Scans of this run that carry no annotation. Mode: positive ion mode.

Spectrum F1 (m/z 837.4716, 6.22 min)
#mz, INTENSITY
142.0868, 1107
271.1284, 10000
272.1319, 1328
284.1605, 1455
356.2177, 1126
369.2122, 1559
384.2117, 8823
385.2149, 1685
469.2653, 5239
470.2673, 1367

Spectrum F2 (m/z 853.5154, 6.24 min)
#mz, INTENSITY
296.1961, 2174
355.1971, 3894
381.2491, 3096
440.2496, 6699
509.3068, 1824
612.4073, 10000
613.4100, 3428
653.3612, 5083
724.3989, 2271
809.4525, 3276

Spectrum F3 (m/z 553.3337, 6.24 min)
#mz, INTENSITY
101.0724, 1432
128.0718, 1321
214.1560, 743
242.1495, 534
256.1291, 10000
257.1322, 1243
271.1273, 277
341.2157, 394
369.2125, 1859
370.2146, 452

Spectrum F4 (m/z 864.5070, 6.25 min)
#mz, INTENSITY
256.1272, 1918
296.1969, 1940
355.1967, 3643
440.2503, 4756
454.2621, 1309
612.4045, 1403
634.3897, 10000
635.3929, 3208
653.3622, 3521
809.4531, 2030

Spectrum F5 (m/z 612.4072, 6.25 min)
#mz, INTENSITY
183.1496, 4680
201.1601, 2089
211.1443, 10000
212.1472, 1753
296.1958, 2529
324.2274, 8892
325.2303, 3120
409.2807, 2593
410.2824, 1372
610.8692, 2930

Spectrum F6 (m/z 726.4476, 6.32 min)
#mz, INTENSITY
201.1599, 2898
257.1133, 2421
271.1288, 10000
370.1964, 3386
384.2121, 9121
455.2495, 2810
469.2642, 8921
470.2698, 2053
631.4146, 7822
632.4166, 2751

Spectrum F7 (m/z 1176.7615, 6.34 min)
#mz, INTENSITY
370.1970, 1605
409.2804, 1740
469.2655, 4927
470.2670, 1404
554.3185, 10000
555.3206, 2854
556.3252, 608
568.3381, 461
962.5950, 859
963.5966, 533

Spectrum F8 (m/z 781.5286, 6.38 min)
#mz, INTENSITY
781.5280, 10000

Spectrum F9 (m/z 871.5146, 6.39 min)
#mz, INTENSITY
256.1291, 2795
355.1974, 5396
440.2491, 5220
454.2650, 3743
626.4242, 3918
634.3906, 5303
635.3898, 2625
648.4026, 4568
667.3769, 3047
869.5824, 10000

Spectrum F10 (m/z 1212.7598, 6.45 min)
#mz, INTENSITY
568.3350, 122
614.8644, 68
615.3763, 61
1210.7661, 82
1212.7621, 10000

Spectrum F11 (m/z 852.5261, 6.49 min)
#mz, INTENSITY
256.1282, 3445
296.1956, 4619
355.1964, 9116
381.2486, 6665
440.2495, 8423
454.2649, 5688
509.3068, 3477
612.4080, 6479
626.4225, 10000
653.3621, 5103

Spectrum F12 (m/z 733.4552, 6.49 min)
#mz, INTENSITY
215.1750, 3962
271.1283, 9590
272.1324, 1785
370.1964, 1461
384.2123, 10000
385.2149, 1797
469.2638, 8857
470.2677, 2388
645.4299, 8511
646.4316, 2971

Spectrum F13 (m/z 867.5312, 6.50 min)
#mz, INTENSITY
256.1293, 1993
355.1969, 5142
381.2489, 2720
454.2653, 8145
455.2679, 2134
626.4226, 10000
627.4263, 3455
667.3768, 5137
738.4133, 1887
823.4678, 2791

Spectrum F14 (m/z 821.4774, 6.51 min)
#mz, INTENSITY
257.1124, 2155
268.1658, 2227
271.1288, 9961
272.1321, 1552
353.2161, 1962
356.2167, 1548
370.1957, 1643
384.2125, 10000
385.2143, 1782
469.2650, 5132

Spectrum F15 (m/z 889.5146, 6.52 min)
#mz, INTENSITY
355.1996, 1100
440.2517, 1980
454.2625, 1724
648.4000, 1808
667.3775, 1283
681.4014, 1240
886.5193, 1016
887.0164, 1166
887.5061, 1322
889.5130, 10000

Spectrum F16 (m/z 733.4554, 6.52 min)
#mz, INTENSITY
215.1755, 3577
257.1141, 2297
271.1280, 9468
370.1988, 2091
384.2120, 10000
385.2148, 3154
469.2653, 8184
470.2712, 2605
645.4279, 6763
646.4365, 2629

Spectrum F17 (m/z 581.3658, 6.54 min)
#mz, INTENSITY
101.0735, 2416
142.0869, 3191
185.0920, 1498
211.1455, 1106
256.1273, 1080
270.1449, 10000
271.1280, 1059
271.1494, 1573
296.1889, 1076
384.2233, 1246

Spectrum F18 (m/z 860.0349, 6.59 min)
#mz, INTENSITY
256.1284, 2729
296.1967, 2756
355.1970, 5483
381.2482, 4292
440.2495, 8047
441.2513, 2395
454.2656, 2739
626.4212, 10000
627.4257, 3579
667.3760, 6206

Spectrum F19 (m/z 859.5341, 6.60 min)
#mz, INTENSITY
256.1282, 2930
296.1964, 3296
355.1968, 6465
381.2481, 4048
440.2491, 5542
454.2647, 6411
509.3073, 2556
626.4222, 10000
627.4262, 3818
667.3773, 5981

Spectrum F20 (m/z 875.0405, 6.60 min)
#mz, INTENSITY
256.1290, 3347
355.1979, 5928
381.2485, 2494
454.2646, 10000
455.2663, 3040
626.4229, 6387
627.4284, 2500
648.4053, 2054
667.3763, 2057
681.3914, 4102

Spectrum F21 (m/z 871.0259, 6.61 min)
#mz, INTENSITY
355.1969, 6836
369.2117, 4751
440.2494, 5474
454.2643, 10000
468.2801, 5259
612.4075, 4724
626.4230, 5820
640.4370, 4248
648.4033, 5020
667.3760, 5610

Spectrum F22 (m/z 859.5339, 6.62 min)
#mz, INTENSITY
256.1291, 2495
296.1960, 2620
355.1949, 6772
381.2496, 4446
426.2715, 2448
454.2636, 10000
509.3081, 2356
626.4249, 8022
627.4256, 3606
667.3771, 4680

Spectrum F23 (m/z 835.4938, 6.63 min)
#mz, INTENSITY
142.0848, 1097
271.1293, 10000
272.1309, 1035
282.1822, 1967
356.2159, 938
367.2325, 1414
384.2094, 7827
385.2166, 1235
469.2647, 4263
470.2636, 1204

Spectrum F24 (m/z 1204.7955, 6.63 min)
#mz, INTENSITY
384.2120, 1709
409.2808, 1260
410.2840, 573
497.2955, 3984
498.2997, 1117
567.3475, 485
582.3501, 10000
583.3508, 2334
584.3589, 845
990.6238, 625

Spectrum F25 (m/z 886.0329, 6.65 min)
#mz, INTENSITY
256.1301, 2788
355.1967, 2959
369.2103, 4314
454.2647, 7241
455.2711, 3311
544.3590, 2825
648.4070, 10000
649.4069, 3992
662.4200, 2971
681.3925, 5415

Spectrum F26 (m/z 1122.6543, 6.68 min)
#mz, INTENSITY
270.1450, 1992
369.2133, 4011
454.2656, 10000
455.2716, 2578
582.3276, 2185
681.3923, 8877
682.3945, 3418
752.4359, 3333
837.4847, 3613
838.4832, 1920

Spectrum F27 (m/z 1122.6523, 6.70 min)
#mz, INTENSITY
270.1434, 1576
369.2127, 3684
454.2660, 10000
455.2707, 2554
582.3223, 1780
681.3941, 7109
682.3979, 2747
752.4290, 3040
837.4890, 3713
838.4843, 2240

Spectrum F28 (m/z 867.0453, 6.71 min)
#mz, INTENSITY
256.1310, 2915
296.1962, 3066
355.1967, 7158
381.2454, 3723
454.2667, 10000
455.2667, 2800
626.4252, 6880
627.4257, 2524
681.3987, 4385
682.3916, 2484

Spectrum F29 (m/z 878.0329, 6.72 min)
#mz, INTENSITY
270.1440, 3257
296.1948, 3115
369.2115, 6562
381.2478, 3572
454.2649, 3586
468.2803, 10000
469.2821, 3000
612.4090, 4246
626.4240, 4094
695.4103, 2500

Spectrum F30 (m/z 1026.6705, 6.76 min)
#mz, INTENSITY
255.1688, 2754
340.2596, 2169
368.2539, 10000
369.2583, 2998
390.2458, 2406
467.3205, 8110
468.3265, 2534
524.3398, 7246
560.3544, 1842
637.4327, 1719

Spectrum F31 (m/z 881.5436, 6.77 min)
#mz, INTENSITY
256.1298, 3333
355.1977, 4902
369.2126, 5977
381.2434, 3352
454.2666, 8784
468.2828, 10000
626.4258, 6250
627.4232, 3723
640.4369, 3613
681.3930, 3364

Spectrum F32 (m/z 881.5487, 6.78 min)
#mz, INTENSITY
296.1981, 3047
369.2116, 5967
381.2495, 2737
454.2649, 5044
468.2811, 10000
469.2845, 2854
626.4247, 6665
627.4322, 3499
681.4019, 2764
695.4100, 4109

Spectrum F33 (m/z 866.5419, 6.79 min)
#mz, INTENSITY
256.1295, 4685
296.1950, 3491
355.1977, 3408
369.2133, 4888
381.2483, 3140
440.2502, 4146
454.2639, 10000
626.4196, 7388
667.3774, 3689
681.3932, 4521

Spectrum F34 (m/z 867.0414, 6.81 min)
#mz, INTENSITY
296.1966, 4565
369.2143, 6807
426.2721, 3618
440.2431, 4014
454.2642, 7710
468.2799, 5483
469.2887, 3748
626.4248, 10000
640.4420, 3521
681.3983, 3916

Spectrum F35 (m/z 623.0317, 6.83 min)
#mz, INTENSITY
331.9520, 1037
393.9695, 2424
413.9768, 1469
415.9712, 1149
455.9867, 2025
475.9950, 2378
477.9883, 3496
540.0057, 9461
558.0146, 3319
623.0306, 10000

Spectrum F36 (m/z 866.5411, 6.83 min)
#mz, INTENSITY
270.1423, 2649
296.1972, 2324
369.2129, 6777
381.2494, 5415
454.2674, 10000
455.2678, 2371
509.3124, 2102
626.4236, 8457
627.4257, 3311
681.3896, 7241

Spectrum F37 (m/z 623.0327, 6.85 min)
#mz, INTENSITY
393.9705, 2536
413.9743, 1506
415.9714, 1361
455.9866, 2120
475.9926, 2588
477.9891, 3975
540.0056, 10000
541.0076, 1304
558.0134, 3525
623.0321, 9639

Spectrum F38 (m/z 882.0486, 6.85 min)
#mz, INTENSITY
270.1443, 3660
296.1962, 1797
369.2126, 6504
381.2491, 2788
468.2815, 10000
469.2840, 2969
626.4240, 7798
627.4268, 2678
695.4069, 4629
696.4132, 1896

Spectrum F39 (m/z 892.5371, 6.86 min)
#mz, INTENSITY
270.1443, 2086
296.1979, 1906
369.2146, 3987
381.2507, 1729
468.2796, 10000
469.2811, 2271
648.4058, 6978
649.4017, 3083
695.4142, 2253
696.4130, 1674

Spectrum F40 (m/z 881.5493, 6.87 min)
#mz, INTENSITY
270.1437, 3977
369.2123, 6279
381.2489, 3037
454.2644, 3489
468.2824, 10000
469.2839, 3264
626.4218, 6211
627.4337, 2737
640.4382, 2903
695.4101, 4199

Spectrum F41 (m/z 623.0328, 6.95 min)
#mz, INTENSITY
331.9526, 1276
393.9693, 2024
413.9749, 1396
415.9725, 1460
455.9869, 1843
475.9930, 1932
477.9884, 3906
540.0060, 10000
558.0163, 3322
623.0309, 9983

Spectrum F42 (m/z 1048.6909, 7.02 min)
#mz, INTENSITY
256.1270, 743
301.1816, 873
497.2766, 743
519.2571, 919
626.3328, 1086
710.6689, 715
758.5275, 1049
1046.6542, 724
1046.7247, 761
1048.6959, 10000

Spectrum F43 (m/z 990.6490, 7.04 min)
#mz, INTENSITY
513.3511, 161
519.1934, 123
519.2582, 2090
520.2615, 499
664.4472, 111
744.5032, 721
745.5018, 242
930.6260, 209
931.6324, 165
990.6487, 10000

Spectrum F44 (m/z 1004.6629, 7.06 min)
#mz, INTENSITY
229.1207, 211
419.2358, 169
497.2719, 197
519.2616, 586
531.2882, 244
758.5190, 884
759.5157, 354
944.6495, 458
1002.6429, 562
1004.6671, 10000

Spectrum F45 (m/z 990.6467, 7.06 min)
#mz, INTENSITY
519.2615, 214
744.5026, 485
745.5059, 258
746.5073, 60
930.6277, 120
931.6269, 66
988.6292, 71
990.6481, 10000

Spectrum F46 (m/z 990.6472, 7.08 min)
#mz, INTENSITY
519.2603, 104
744.5004, 725
745.5050, 318
746.5010, 65
930.6274, 130
931.6259, 76
990.6474, 10000

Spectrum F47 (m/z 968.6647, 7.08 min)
#mz, INTENSITY
255.1703, 2496
270.2176, 1368
340.2587, 3474
368.2534, 10000
369.2557, 2084
453.3061, 8901
454.3070, 2306
510.3276, 9946
511.3295, 2649
623.4119, 1958

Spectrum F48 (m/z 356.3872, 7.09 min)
#mz, INTENSITY
100.1097, 457
101.1175, 214
282.3166, 239
296.3297, 3293
297.3346, 1182
338.3778, 10000
339.3798, 2712
354.3795, 437
354.4043, 460
356.3854, 1595

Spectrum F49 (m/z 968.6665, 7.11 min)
#mz, INTENSITY
241.1551, 1890
326.2418, 3911
346.2536, 1874
354.2400, 4595
355.2503, 1959
368.2538, 3640
453.3097, 10000
510.3296, 7988
511.3352, 2457
623.4132, 2544

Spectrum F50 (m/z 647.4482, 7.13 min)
#mz, INTENSITY
175.1107, 993
195.1025, 2222
219.1386, 1221
247.1297, 10000
248.1336, 3208
251.1236, 2986
317.2116, 836
318.2202, 1458
335.2159, 928
351.2046, 1543

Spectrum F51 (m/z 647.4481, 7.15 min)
#mz, INTENSITY
175.1072, 1860
195.0997, 2241
209.1146, 2107
234.1229, 1680
247.1308, 10000
248.1334, 1550
251.1259, 3740
281.1395, 1071
645.4279, 2019
647.4505, 2311

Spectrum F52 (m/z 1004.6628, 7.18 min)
#mz, INTENSITY
140.9048, 78
538.3639, 85
758.5124, 722
759.5193, 338
760.5486, 68
944.6483, 268
945.6511, 266
1002.6451, 596
1002.7205, 95
1004.6642, 10000

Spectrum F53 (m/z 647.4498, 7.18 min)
#mz, INTENSITY
175.1087, 1121
195.1012, 2864
209.1119, 975
219.1370, 1320
247.1303, 10000
248.1331, 1230
251.1252, 1188
281.1346, 2727
353.2263, 1118
647.4453, 1676

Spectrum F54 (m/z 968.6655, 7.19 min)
#mz, INTENSITY
255.1688, 2322
270.2175, 2047
340.2594, 3081
368.2529, 10000
369.2572, 2242
453.3054, 8101
454.3104, 2374
510.3288, 8242
511.3316, 1842
623.4116, 1510

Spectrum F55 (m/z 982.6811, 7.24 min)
#mz, INTENSITY
255.1705, 2515
270.2167, 1609
340.2585, 3611
368.2532, 10000
369.2572, 2195
467.3214, 8311
468.3246, 2404
524.3429, 5952
525.3451, 1764
637.4291, 1510

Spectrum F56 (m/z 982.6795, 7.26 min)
#mz, INTENSITY
255.1713, 3279
340.2585, 4285
346.2538, 1353
368.2553, 9111
369.2582, 3955
467.3221, 10000
468.3253, 1875
524.3389, 7681
525.3435, 2717
637.4278, 2468

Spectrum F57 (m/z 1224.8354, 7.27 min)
#mz, INTENSITY
95.0828, 575
166.0898, 526
359.1529, 499
524.3613, 519
710.3724, 547
1221.9624, 658
1222.0181, 886
1222.7874, 630
1222.9662, 547
1224.8416, 10000

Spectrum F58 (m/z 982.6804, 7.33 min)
#mz, INTENSITY
255.1708, 1830
270.2177, 1775
340.2590, 2869
368.2539, 10000
369.2562, 1948
467.3219, 8901
468.3257, 2249
524.3444, 6401
525.3463, 2061
637.4294, 1686

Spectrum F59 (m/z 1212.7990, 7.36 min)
#mz, INTENSITY
368.2531, 5518
467.3204, 9238
468.3320, 2549
524.3436, 10000
525.3471, 2856
576.3741, 5493
577.3804, 2620
637.4294, 4998
638.4297, 1661
746.4745, 2612

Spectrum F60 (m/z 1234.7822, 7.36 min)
#mz, INTENSITY
215.1671, 565
343.2242, 657
368.2537, 598
455.2533, 538
758.5157, 1458
1004.6954, 598
1190.8035, 1681
1191.7944, 933
1192.8101, 578
1234.7855, 10000

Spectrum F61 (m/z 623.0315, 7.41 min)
#mz, INTENSITY
393.9695, 2241
413.9750, 1365
415.9702, 1355
455.9859, 1960
475.9949, 2114
477.9889, 3761
540.0059, 9202
541.0083, 1173
558.0159, 2846
623.0325, 10000

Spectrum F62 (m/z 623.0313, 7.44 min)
#mz, INTENSITY
331.9529, 1422
393.9698, 2465
413.9776, 1593
415.9712, 1590
455.9885, 2293
475.9932, 2348
477.9877, 4183
540.0058, 10000
558.0175, 3458
623.0314, 9001

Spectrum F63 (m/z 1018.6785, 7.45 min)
#mz, INTENSITY
159.1103, 228
186.0761, 236
204.0901, 357
205.0996, 233
341.1199, 230
465.3329, 305
554.2681, 357
772.5312, 371
1016.6678, 345
1018.6772, 10000

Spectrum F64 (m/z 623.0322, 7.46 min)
#mz, INTENSITY
393.9697, 2445
413.9773, 1469
415.9698, 1896
455.9872, 2081
475.9932, 2583
477.9900, 4032
540.0048, 10000
541.0076, 1244
558.0161, 2919
623.0323, 9239

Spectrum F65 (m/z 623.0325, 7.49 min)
#mz, INTENSITY
393.9689, 2004
413.9759, 1383
415.9706, 1159
455.9855, 2001
475.9935, 2067
477.9877, 4185
540.0051, 9954
541.0067, 1322
558.0176, 2964
623.0308, 10000

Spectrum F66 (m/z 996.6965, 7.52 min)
#mz, INTENSITY
255.1691, 3027
340.2636, 3525
368.2531, 10000
369.2590, 3296
382.2688, 2808
453.3038, 8223
467.3226, 4089
481.3348, 2065
510.3291, 2739
524.3468, 3533

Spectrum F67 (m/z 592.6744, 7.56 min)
#mz, INTENSITY
109.0998, 259
461.2308, 151
473.2328, 199
506.2183, 153
533.2056, 172
533.2584, 1332
534.2574, 797
589.4208, 153
590.6556, 232
592.6722, 10000

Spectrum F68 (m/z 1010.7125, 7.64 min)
#mz, INTENSITY
255.1703, 1676
340.2594, 2861
368.2537, 10000
369.2587, 1703
374.2899, 1824
467.3220, 8638
468.3252, 2295
524.3433, 7217
525.3461, 2471
637.4281, 1964

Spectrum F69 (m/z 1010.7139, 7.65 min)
#mz, INTENSITY
255.1683, 2966
270.2164, 1824
340.2591, 4856
368.2534, 10000
369.2596, 2126
467.3234, 9097
468.3306, 2810
524.3414, 7036
525.3455, 2542
637.4287, 2087

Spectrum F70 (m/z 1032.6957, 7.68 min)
#mz, INTENSITY
171.1159, 608
184.0721, 1522
425.1933, 732
577.5262, 814
701.4533, 702
758.5214, 790
901.5677, 637
942.5989, 1021
1030.6722, 997
1032.6895, 10000

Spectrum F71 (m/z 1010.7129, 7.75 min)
#mz, INTENSITY
255.1696, 2191
270.2172, 2407
340.2586, 3188
368.2529, 10000
369.2587, 1945
467.3221, 8530
468.3250, 2483
524.3428, 6104
525.3466, 1849
637.4304, 1797

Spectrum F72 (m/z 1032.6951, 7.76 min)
#mz, INTENSITY
758.5140, 416
759.5263, 216
760.5150, 64
944.6461, 149
945.6554, 80
1032.6945, 10000

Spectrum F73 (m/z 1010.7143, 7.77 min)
#mz, INTENSITY
255.1700, 2404
270.2200, 2678
340.2598, 3694
368.2557, 10000
369.2574, 2251
467.3218, 5674
468.3236, 1652
524.3397, 6104
525.3491, 2761
637.4294, 1683

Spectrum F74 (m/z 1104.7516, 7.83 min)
#mz, INTENSITY
629.4325, 217
631.4584, 187
664.6252, 157
682.6356, 2216
683.6382, 815
684.6394, 234
758.5109, 555
759.5233, 317
944.6537, 199
1104.7523, 10000

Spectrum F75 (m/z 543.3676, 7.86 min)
#mz, INTENSITY
131.0854, 958
175.0773, 3049
189.1304, 1428
199.1151, 1296
201.1265, 1051
203.0697, 10000
204.0746, 1512
217.1232, 3862
245.1172, 5854
263.1299, 1879

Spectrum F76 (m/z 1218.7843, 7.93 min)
#mz, INTENSITY
184.0726, 364
207.1047, 275
341.2586, 357
453.3041, 450
510.3280, 275
744.4185, 327
744.4974, 876
745.5262, 447
972.6530, 334
1218.7831, 10000

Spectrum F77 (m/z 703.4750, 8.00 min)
#mz, INTENSITY
184.0715, 5063
223.1299, 8804
311.1449, 5298
317.2089, 4661
335.2210, 7104
391.2434, 5986
463.2704, 5801
487.2693, 5229
502.3636, 6094
615.3887, 10000

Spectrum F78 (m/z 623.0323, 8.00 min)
#mz, INTENSITY
393.9704, 2062
413.9753, 1599
415.9707, 1561
455.9868, 2234
475.9943, 2495
477.9872, 3317
540.0056, 10000
558.0178, 3551
620.7047, 1656
623.0305, 9660

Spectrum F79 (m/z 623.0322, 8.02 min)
#mz, INTENSITY
393.9700, 2003
413.9773, 1596
415.9727, 1542
455.9890, 2131
475.9962, 2318
477.9900, 4008
540.0065, 9953
558.0184, 3291
620.7061, 2015
623.0328, 10000

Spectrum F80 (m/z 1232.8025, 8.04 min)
#mz, INTENSITY
369.2589, 166
524.3418, 249
758.5171, 851
759.5113, 461
836.5527, 183
986.6716, 327
987.6715, 149
988.6496, 219
1230.7654, 147
1232.8019, 10000

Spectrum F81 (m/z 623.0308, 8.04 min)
#mz, INTENSITY
393.9697, 2251
413.9754, 1738
415.9712, 1471
455.9859, 1941
475.9918, 2277
477.9896, 3917
540.0061, 10000
558.0166, 3700
620.7051, 1683
623.0317, 9864

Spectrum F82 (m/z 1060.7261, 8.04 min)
#mz, INTENSITY
176.0847, 487
184.0785, 612
293.2129, 591
418.2346, 544
683.4160, 570
725.3898, 424
758.5237, 1031
881.5661, 508
1057.6726, 581
1060.7281, 10000

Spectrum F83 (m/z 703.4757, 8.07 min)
#mz, INTENSITY
138.0279, 1315
184.0757, 2280
207.1014, 2201
263.1291, 2045
447.2364, 10000
448.2397, 3125
487.2657, 1152
557.3411, 2020
575.3546, 2002
703.4770, 1097

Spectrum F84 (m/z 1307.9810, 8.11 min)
#mz, INTENSITY
451.3173, 10000
452.3209, 3035
453.3247, 461
469.3279, 2123
470.3315, 650
471.3346, 109
492.3451, 131
879.6480, 990
880.6505, 576
881.6558, 185

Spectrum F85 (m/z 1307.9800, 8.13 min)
#mz, INTENSITY
451.3176, 10000
452.3205, 2568
453.3247, 383
469.3284, 2358
470.3312, 793
471.3315, 110
492.3444, 158
879.6465, 491
880.6558, 343

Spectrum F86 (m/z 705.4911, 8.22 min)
#mz, INTENSITY
207.1002, 2776
211.0580, 2303
223.1295, 1967
463.2668, 10000
464.2713, 2166
487.2658, 9351
488.2694, 2583
557.3452, 2817
575.3558, 4534
617.4026, 5562

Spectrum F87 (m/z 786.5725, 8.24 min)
#mz, INTENSITY
138.0928, 1885
184.0738, 10000
185.0767, 878
257.2252, 906
263.2368, 982
275.2359, 1118
280.2622, 6636
281.2678, 1005
290.2476, 1084
308.2566, 981

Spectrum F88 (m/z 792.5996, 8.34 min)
#mz, INTENSITY
184.0737, 10000
236.1491, 2216
496.3596, 902
498.3787, 2416
499.3813, 876
512.3566, 1831
758.5916, 2644
759.5955, 1234
774.5876, 2576
775.5903, 1504

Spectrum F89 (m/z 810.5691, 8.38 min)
#mz, INTENSITY
201.0371, 10000
202.0426, 3613
203.0527, 5132
348.2862, 4419
418.3309, 4260
432.3448, 3264
582.3607, 3391
664.4040, 9849
665.4081, 4019
810.5667, 9912

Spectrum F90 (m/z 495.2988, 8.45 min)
#mz, INTENSITY
492.5568, 51
495.3003, 10000

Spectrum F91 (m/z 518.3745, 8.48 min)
#mz, INTENSITY
249.0661, 804
305.1301, 3789
306.1323, 797
347.1652, 702
361.1923, 10000
362.1978, 2747
417.2547, 4275
418.2541, 1185
473.3157, 1936
474.3173, 834

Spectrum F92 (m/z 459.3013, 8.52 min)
#mz, INTENSITY
105.0736, 342
119.0816, 301
147.1158, 433
235.0518, 9551
236.0561, 1479
291.1146, 10000
292.1155, 1482
347.1748, 7852
348.1804, 1348
349.1793, 390

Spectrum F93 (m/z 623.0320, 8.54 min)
#mz, INTENSITY
393.9715, 2133
413.9756, 1465
415.9732, 1450
455.9868, 2076
475.9928, 2183
477.9873, 4119
540.0056, 10000
558.0168, 3599
620.7053, 3256
623.0330, 9736

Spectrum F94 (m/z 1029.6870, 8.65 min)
#mz, INTENSITY
335.2199, 4448
557.3444, 3198
629.3657, 4746
685.4556, 2949
739.4747, 2622
781.4867, 3792
795.4888, 2883
941.5949, 10000
942.5946, 5332
1029.6860, 6577

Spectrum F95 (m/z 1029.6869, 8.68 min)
#mz, INTENSITY
515.3364, 2808
557.3393, 2942
589.3415, 2837
629.3649, 3962
643.3790, 2827
741.4487, 3789
755.4662, 4539
813.4733, 3357
941.6017, 7598
1029.6837, 10000

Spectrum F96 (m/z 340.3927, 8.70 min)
#mz, INTENSITY
95.0903, 223
97.1056, 101
122.1075, 116
139.1136, 128
142.1192, 101
158.1624, 101
168.1821, 101
238.2168, 113
338.3409, 2664
340.3924, 10000

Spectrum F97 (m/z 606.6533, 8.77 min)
#mz, INTENSITY
245.2264, 224
267.2732, 549
268.2689, 296
284.3337, 331
296.3335, 379
323.3297, 251
347.1781, 213
352.4044, 214
604.6691, 373
606.6539, 10000

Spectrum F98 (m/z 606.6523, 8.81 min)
#mz, INTENSITY
126.0914, 193
267.2645, 292
290.2480, 459
296.3348, 245
300.3273, 202
323.3273, 653
352.3879, 314
590.6708, 195
604.6381, 499
606.6532, 10000

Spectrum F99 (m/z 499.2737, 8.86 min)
#mz, INTENSITY
155.0887, 383
203.1485, 358
219.1742, 3037
239.1452, 338
284.3361, 510
495.5804, 465
496.5646, 1091
497.3833, 588
497.5561, 560
499.2740, 10000

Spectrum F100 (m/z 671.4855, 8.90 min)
#mz, INTENSITY
209.1145, 2896
391.2440, 3345
418.2688, 3149
431.2764, 6826
542.3934, 5688
543.3666, 8638
544.3673, 3157
583.3976, 10000
584.3983, 3047
671.4806, 4905

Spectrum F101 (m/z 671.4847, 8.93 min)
#mz, INTENSITY
207.0994, 978
263.1248, 1346
335.1451, 530
337.2739, 421
359.2558, 211
431.2751, 358
543.3651, 10000
544.3677, 3396
545.3729, 854
671.4756, 285

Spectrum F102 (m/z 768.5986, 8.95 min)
#mz, INTENSITY
236.1476, 8042
456.3673, 1956
474.3785, 10000
475.3830, 3511
512.3552, 2593
680.5129, 2007
734.5945, 8022
735.5958, 3069
750.5836, 8315
751.5936, 3586

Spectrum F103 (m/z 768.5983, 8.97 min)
#mz, INTENSITY
144.1017, 2355
236.1489, 6104
456.3743, 1632
474.3799, 10000
475.3754, 4043
512.3595, 2334
734.5920, 4739
735.6025, 2181
750.5866, 6763
751.5976, 3679

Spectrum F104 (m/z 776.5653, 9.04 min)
#mz, INTENSITY
184.0712, 55
346.2715, 79
496.3322, 60
774.8757, 97
776.5639, 10000

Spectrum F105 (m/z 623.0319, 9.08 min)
#mz, INTENSITY
393.9703, 1931
413.9762, 1347
415.9717, 1581
455.9885, 1708
475.9924, 2115
477.9879, 3812
540.0060, 10000
558.0173, 3050
620.7057, 6688
623.0313, 9700

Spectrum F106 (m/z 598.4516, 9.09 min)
#mz, INTENSITY
282.2788, 946
303.2325, 775
317.2080, 10000
318.2121, 2349
321.2379, 2227
341.2065, 772
429.3301, 840
594.6815, 1832
595.6875, 3437
598.4542, 5335

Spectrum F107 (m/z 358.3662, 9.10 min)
#mz, INTENSITY
184.2043, 344
282.3144, 6152
283.3179, 2156
284.3291, 10000
285.3342, 1521
286.3380, 478
338.3768, 317
355.4109, 466
356.3463, 305
356.4110, 1229

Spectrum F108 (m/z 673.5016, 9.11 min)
#mz, INTENSITY
207.1001, 1023
223.1327, 975
263.1273, 751
418.2690, 1483
431.2728, 1195
445.2990, 704
543.3652, 10000
544.3737, 2426
577.5370, 783
673.4946, 1622

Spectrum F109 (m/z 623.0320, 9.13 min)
#mz, INTENSITY
393.9712, 2020
415.9718, 1412
455.9866, 1807
475.9924, 2269
477.9879, 3457
540.0045, 9912
541.0073, 1264
558.0162, 3339
620.7065, 7612
623.0323, 10000

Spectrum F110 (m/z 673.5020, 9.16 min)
#mz, INTENSITY
209.1158, 1686
247.1310, 1481
335.2215, 2373
391.2422, 1688
433.2912, 2844
543.3646, 1805
544.4051, 2759
585.4089, 10000
586.4119, 3528
673.5083, 2231

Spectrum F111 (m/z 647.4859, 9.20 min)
#mz, INTENSITY
207.0972, 1959
263.1230, 1732
264.1316, 447
340.3958, 486
391.2526, 417
519.3660, 10000
520.3657, 3381
521.3827, 552
645.4457, 374
645.4863, 495

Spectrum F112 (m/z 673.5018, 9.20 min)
#mz, INTENSITY
207.0992, 1133
263.1279, 1111
335.1447, 1118
433.2942, 558
544.4225, 433
545.3820, 10000
546.3816, 3059
547.3887, 1053
585.4288, 399
673.4935, 585

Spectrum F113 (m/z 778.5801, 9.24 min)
#mz, INTENSITY
184.0716, 81
496.3214, 86
706.6278, 55
707.6443, 66
774.6132, 94
775.6187, 83
778.5813, 10000

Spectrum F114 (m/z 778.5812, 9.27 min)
#mz, INTENSITY
184.0717, 122
706.6356, 197
707.6389, 223
708.6462, 80
774.6039, 116
775.5347, 71
775.6279, 94
776.5482, 62
776.6124, 95
778.5803, 10000

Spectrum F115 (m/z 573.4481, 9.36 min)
#mz, INTENSITY
95.0876, 341
195.0996, 870
283.2652, 411
317.2083, 10000
318.2110, 1978
319.2121, 326
326.3776, 251
473.3609, 322
570.5942, 296
573.4473, 8013

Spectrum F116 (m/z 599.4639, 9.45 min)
#mz, INTENSITY
109.1047, 842
195.0973, 1268
196.0965, 565
317.2098, 10000
318.2084, 2238
328.3163, 642
343.2253, 1456
597.5021, 709
597.6185, 615
599.4639, 9229

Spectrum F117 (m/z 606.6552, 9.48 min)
#mz, INTENSITY
267.2687, 491
282.3176, 203
284.3316, 201
321.2371, 364
323.3314, 508
352.3904, 335
603.5012, 240
604.5052, 694
604.6260, 242
606.6537, 10000

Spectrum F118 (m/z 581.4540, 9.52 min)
#mz, INTENSITY
254.2793, 953
296.3315, 1941
300.3253, 4482
301.2135, 3560
302.2131, 899
303.2286, 1301
324.3655, 2216
562.6245, 926
578.6245, 10000
579.6246, 7250

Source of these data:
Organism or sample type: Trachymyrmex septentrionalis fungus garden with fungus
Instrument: maXis
Extract: dichloromethane-methanol 2:1
Method: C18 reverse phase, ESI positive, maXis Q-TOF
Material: fungus garden
Strain: JKS1884
Study: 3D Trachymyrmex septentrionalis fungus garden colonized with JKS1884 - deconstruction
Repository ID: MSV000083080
